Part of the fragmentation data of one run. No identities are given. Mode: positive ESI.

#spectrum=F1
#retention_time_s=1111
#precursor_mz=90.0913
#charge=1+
70.0649 (12)
72.0805 (100)
73.0839 (10)
74.0964 (9)
90.0913 (47)

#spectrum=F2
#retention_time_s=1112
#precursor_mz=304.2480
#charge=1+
53.0024 (6)
55.0544 (10)
69.0701 (68)
111.1164 (100)
199.1686 (14)

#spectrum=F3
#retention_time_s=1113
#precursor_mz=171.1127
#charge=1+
55.0543 (11)
57.0574 (10)
72.0446 (25)
84.0810 (10)
89.0707 (11)
108.0805 (5)
111.0920 (16)
125.1076 (100)
171.1132 (93)

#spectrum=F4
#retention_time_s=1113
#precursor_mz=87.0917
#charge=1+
53.0390 (12)
58.0655 (6)
70.0650 (100)
87.0919 (18)

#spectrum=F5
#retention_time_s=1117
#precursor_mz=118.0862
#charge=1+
58.0655 (11)
59.0726 (8)
82.0653 (15)
110.8846 (7)
118.0857 (100)

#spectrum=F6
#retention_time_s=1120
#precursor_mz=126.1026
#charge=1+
68.0497 (11)
68.9530 (6)
81.9047 (6)
109.0761 (100)
126.1024 (27)

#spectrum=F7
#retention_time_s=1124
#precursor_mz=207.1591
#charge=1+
55.0547 (14)
57.0700 (38)
72.0671 (5)
83.0858 (7)
84.0590 (6)
89.0596 (100)
94.9678 (6)
101.0954 (10)
107.8485 (6)
133.0858 (22)
151.0959 (8)

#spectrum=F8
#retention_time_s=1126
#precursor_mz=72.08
55.0548 (33)
56.0498 (2)
57.0578 (17)
72.0810 (100)

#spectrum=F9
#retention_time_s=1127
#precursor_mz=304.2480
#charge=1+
53.0024 (6)
55.0544 (12)
69.0701 (77)
111.1164 (100)
199.1684 (13)

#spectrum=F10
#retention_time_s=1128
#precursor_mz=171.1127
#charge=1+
55.0547 (10)
72.0445 (27)
84.0810 (4)
89.0708 (13)
108.0805 (13)
111.0920 (14)
125.1076 (100)
171.1131 (77)

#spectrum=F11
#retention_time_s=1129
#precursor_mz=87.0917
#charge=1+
53.0391 (13)
58.0656 (7)
70.0650 (100)
87.0919 (16)

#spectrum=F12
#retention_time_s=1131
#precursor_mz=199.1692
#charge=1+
53.0024 (8)
55.0545 (16)
69.0701 (100)
111.1164 (80)

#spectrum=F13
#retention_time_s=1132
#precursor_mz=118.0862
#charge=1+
53.0118 (4)
56.0510 (3)
58.0655 (4)
60.0448 (8)
82.0654 (53)
100.0755 (19)
102.0528 (4)
118.0860 (100)

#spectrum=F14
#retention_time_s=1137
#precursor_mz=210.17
59.0495 (100)
117.0907 (26)
128.9529 (16)
193.1427 (7)

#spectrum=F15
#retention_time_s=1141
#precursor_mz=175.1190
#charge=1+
60.0558 (16)
70.0651 (100)
116.0711 (25)
175.1194 (34)

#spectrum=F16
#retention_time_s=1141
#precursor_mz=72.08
55.0548 (35)
56.0498 (2)
57.0575 (16)
72.0810 (100)

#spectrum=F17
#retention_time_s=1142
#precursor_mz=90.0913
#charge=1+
55.0544 (11)
70.0650 (8)
72.0806 (100)
73.0840 (8)
90.0914 (47)

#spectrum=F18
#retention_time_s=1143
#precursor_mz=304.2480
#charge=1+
53.0025 (5)
55.0544 (11)
69.0701 (77)
111.1165 (100)
199.1685 (13)

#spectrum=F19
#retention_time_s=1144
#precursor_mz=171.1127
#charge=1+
55.0543 (9)
57.0574 (9)
72.0444 (26)
84.0810 (9)
89.0707 (13)
108.0805 (5)
111.0922 (16)
125.1076 (100)
171.1131 (96)

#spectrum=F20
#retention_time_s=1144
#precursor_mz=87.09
53.0391 (11)
58.0653 (6)
70.0650 (100)
87.0919 (16)

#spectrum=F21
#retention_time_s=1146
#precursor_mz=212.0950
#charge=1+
53.0023 (2)
58.0653 (12)
59.0494 (2)
70.0649 (2)
72.0807 (11)
88.0756 (3)
90.0915 (9)
123.0108 (12)
141.0210 (1)
168.0679 (4)
212.0959 (100)

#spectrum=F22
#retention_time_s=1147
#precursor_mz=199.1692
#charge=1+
53.0024 (10)
55.0544 (15)
69.0701 (100)
83.0851 (5)
111.1164 (71)

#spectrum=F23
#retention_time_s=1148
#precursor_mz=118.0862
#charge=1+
58.0651 (6)
60.0448 (16)
72.0810 (5)
74.9175 (3)
82.0653 (55)
100.0755 (14)
111.8735 (3)
118.0859 (100)

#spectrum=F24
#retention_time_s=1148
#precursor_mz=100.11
55.0547 (44)
61.9749 (4)
72.0805 (23)
83.0858 (10)
100.1125 (100)

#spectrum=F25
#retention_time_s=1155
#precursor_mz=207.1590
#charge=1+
53.0686 (4)
55.0543 (20)
57.0701 (35)
89.0596 (100)
101.0965 (21)
107.0699 (5)
133.0859 (19)

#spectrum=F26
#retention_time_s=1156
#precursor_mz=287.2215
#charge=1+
53.0027 (6)
55.0543 (13)
69.0700 (90)
83.0852 (4)
111.1164 (100)

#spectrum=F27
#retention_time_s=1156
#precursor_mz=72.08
55.0544 (33)
56.0498 (2)
57.0574 (17)
72.0810 (100)

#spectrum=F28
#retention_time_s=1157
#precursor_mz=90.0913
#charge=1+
55.0547 (12)
70.0649 (11)
72.0805 (100)
73.0839 (9)
90.0913 (48)

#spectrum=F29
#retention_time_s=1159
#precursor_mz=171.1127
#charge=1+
55.0543 (10)
57.0574 (10)
72.0446 (24)
84.0810 (4)
89.0708 (13)
108.0805 (15)
111.0920 (12)
125.1076 (100)
126.0917 (4)
154.0868 (5)
171.1134 (79)

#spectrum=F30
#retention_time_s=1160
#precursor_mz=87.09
53.0390 (12)
58.0655 (7)
70.0650 (100)
87.0919 (17)

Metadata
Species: Homo sapiens
Instrument: Q Exactive
Study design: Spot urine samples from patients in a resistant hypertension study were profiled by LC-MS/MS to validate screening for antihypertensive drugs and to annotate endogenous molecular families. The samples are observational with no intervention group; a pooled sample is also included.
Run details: extract: chloroform/methanol/water (1:3:1); method: pHILIC, Q Exactive, positive mode MS/MS; clinical group: resistant hypertension patients; material: urine; smoking: ExSmoker
Title: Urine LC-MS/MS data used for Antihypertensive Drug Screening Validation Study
